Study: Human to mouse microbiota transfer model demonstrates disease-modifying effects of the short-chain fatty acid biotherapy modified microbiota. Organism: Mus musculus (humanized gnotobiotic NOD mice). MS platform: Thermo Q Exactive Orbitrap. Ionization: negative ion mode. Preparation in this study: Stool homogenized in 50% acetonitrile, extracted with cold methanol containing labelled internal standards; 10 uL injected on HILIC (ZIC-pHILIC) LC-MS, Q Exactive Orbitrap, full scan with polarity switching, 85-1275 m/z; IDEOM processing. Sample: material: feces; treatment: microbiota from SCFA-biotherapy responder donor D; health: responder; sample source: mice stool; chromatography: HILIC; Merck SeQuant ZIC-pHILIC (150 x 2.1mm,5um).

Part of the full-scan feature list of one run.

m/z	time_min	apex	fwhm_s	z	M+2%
211.1340	5.74	4.1e5	25	-	-
153.0193	5.74	3.9e5	61	-	-
138.0560	5.74	3.9e5	33	-	-
291.6455	5.74	3.4e5	17	-	-
581.2785	5.74	2.9e5	21	-	-
301.0729	5.74	2.6e5	25	-	-
112.9884	5.75	1.3e6	7	-	-
267.0510	5.75	1.0e6	75	-	-
289.1112	5.75	8.5e5	15	-	-
112.9934	5.75	6.8e5	18	-	-
297.6160	5.75	6.7e5	21	-	-
194.0779	5.75	6.5e5	5	-	-
425.2178	5.75	5.4e5	33	-	-
197.0455	5.75	5.1e5	54	-	-
485.2208	5.75	5.0e5	18	-	-
322.0930	5.75	4.7e5	21	-	-
425.2893	5.75	4.7e5	33	-	-
366.1184	5.75	4.5e5	24	-	-
112.9926	5.75	4.4e5	15	-	-
341.1965	5.75	4.4e5	15	-	-
183.0662	5.75	3.9e5	28	-	-
422.2638	5.75	3.6e5	10	-	-
211.0976	5.75	3.5e5	39	-	-
375.2006	5.75	3.5e5	23	-	-
206.0460	5.75	3.0e5	11	-	-
257.1143	5.75	3.0e5	23	-	-
181.0617	5.75	3.0e5	7	-	-
213.0406	5.75	2.8e5	23	-	-
284.1120	5.75	2.7e5	11	-	-
370.0954	5.75	2.7e5	14	-	-
594.2408	5.77	8.7e5	24	-	-
241.0716	5.77	8.3e5	41	-	-
540.2557	5.77	6.3e5	18	-	-
207.0121	5.77	5.0e5	25	-	-
258.1436	5.77	4.3e5	21	-	-
399.1922	5.77	4.2e5	20	-	-
304.0830	5.77	4.0e5	26	-	-
309.0977	5.77	4.0e5	41	-	-
297.0610	5.77	3.8e5	52	-	-
224.0562	5.77	3.2e5	51	-	-
